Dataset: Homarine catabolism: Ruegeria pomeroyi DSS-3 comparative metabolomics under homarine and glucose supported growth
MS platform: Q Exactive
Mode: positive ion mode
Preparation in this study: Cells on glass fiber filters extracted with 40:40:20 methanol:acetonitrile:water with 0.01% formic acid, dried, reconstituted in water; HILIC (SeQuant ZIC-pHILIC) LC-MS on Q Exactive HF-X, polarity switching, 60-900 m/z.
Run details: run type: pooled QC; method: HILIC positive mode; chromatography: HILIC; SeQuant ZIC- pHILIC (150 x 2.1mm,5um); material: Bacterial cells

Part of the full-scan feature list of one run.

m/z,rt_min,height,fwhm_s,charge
484.3472,1.70,2.2e4,5,-
474.3269,1.70,2.1e4,2,-
282.1545,1.71,9.1e4,10,-
282.1908,1.71,8.5e4,11,-
170.1538,1.71,6.1e4,15,-
208.1542,1.71,3.6e4,9,-
356.1549,1.71,3.0e4,5,-
245.1018,1.71,3.0e4,7,-
192.1746,1.71,2.1e4,7,-
123.1169,1.71,7.2e4,18,-
358.2435,1.71,4.6e4,9,-
197.1728,1.71,3.9e4,12,-
162.1043,1.71,3.3e4,11,-
328.2326,1.71,3.3e4,10,-
129.0659,1.71,3.0e4,9,-
318.1313,1.72,2.3e4,2,-
182.1538,1.72,3.8e4,13,-
198.1276,1.72,2.6e4,15,-
113.0712,1.72,2.0e4,3,-
211.1690,1.72,2.7e4,7,-
231.1702,1.72,2.6e4,5,-
66.0345,1.72,2.3e4,3,-
396.1859,1.72,2.1e4,3,-
298.1857,1.73,3.6e4,10,-
247.1175,1.73,2.7e4,10,-
400.2542,1.73,2.3e4,3,-
109.1014,1.73,5.6e4,24,-
405.0851,1.73,2.5e4,6,-
183.1014,1.74,7.4e4,12,-
144.1381,1.74,6.8e4,10,-
402.2692,1.74,5.0e4,13,-
155.1065,1.74,4.2e4,14,-
221.1695,1.74,3.8e4,21,-
353.1632,1.74,3.0e4,5,-
179.0636,1.74,2.5e4,12,-
243.2065,1.74,2.1e4,29,-
198.1851,1.74,9.3e4,19,-
268.1751,1.74,8.5e4,13,-
186.1487,1.74,7.2e4,16,-
433.2833,1.74,5.0e4,8,-
184.0603,1.74,4.8e4,7,-
260.1854,1.74,3.8e4,12,-
310.1493,1.74,3.3e4,14,-
610.3256,1.74,2.9e4,3,-
150.0266,1.74,2.3e4,1,-
165.1466,1.74,2.0e4,3,-
425.3104,1.74,2.0e4,4,-
130.1227,1.74,2.0e4,3,-
73.0654,1.75,4.3e4,11,-
179.1065,1.75,3.0e4,11,-
104.0372,1.75,2.6e4,11,-
85.0653,1.75,2.0e4,2,-
400.1299,1.75,1.9e4,2,-
149.1172,1.75,5.6e4,10,-
148.1119,1.75,3.7e4,23,-
285.1485,1.75,2.6e4,4,-
336.3256,1.75,2.4e4,30,-
328.1964,1.75,6.6e4,10,-
180.1018,1.76,4.5e4,16,-
113.0460,1.76,2.1e4,147,-
166.1225,1.76,2.0e4,10,-
154.1225,1.76,3.6e4,16,-
269.0994,1.76,3.1e4,5,-
179.1622,1.76,2.6e4,19,-
120.0809,1.76,2.2e4,20,-
200.1280,1.76,2.0e4,14,-
476.3064,1.77,1.1e5,13,-
216.1956,1.77,1.0e5,13,-
383.1031,1.77,8.8e4,8,-
264.1440,1.77,3.0e4,8,-
113.0599,1.77,2.5e4,7,-
102.0665,1.77,2.1e4,3,-
223.1538,1.77,2.1e4,9,-
212.1643,1.77,5.2e4,8,-
286.1566,1.77,4.0e4,15,-
194.1538,1.77,3.5e4,15,-
218.1385,1.78,3.2e4,12,-
332.1857,1.78,2.0e4,2,-
302.1958,1.78,1.1e5,8,-
182.1175,1.78,2.2e4,18,-
186.1123,1.79,2.8e4,13,-
124.1121,1.79,2.4e4,10,-
203.0619,1.79,2.0e4,7,-
219.0568,1.79,1.4e5,7,1
91.0506,1.79,6.2e4,144,-
394.1705,1.79,3.9e4,10,-
150.0912,1.79,2.7e4,12,-
196.1178,1.79,2.6e4,8,-
168.1382,1.79,2.6e4,10,-
236.1127,1.79,2.3e4,7,-
261.1331,1.79,2.2e4,8,-
188.1644,1.79,2.0e4,4,-
314.2171,1.79,3.1e4,7,-
234.1850,1.79,2.3e4,31,-
162.0912,1.79,2.0e4,12,-
210.1698,1.80,7.7e4,8,-
172.1330,1.80,5.6e4,14,-
140.1068,1.81,4.1e4,18,-
136.0756,1.81,3.7e4,27,-
194.1468,1.81,2.1e4,5,-
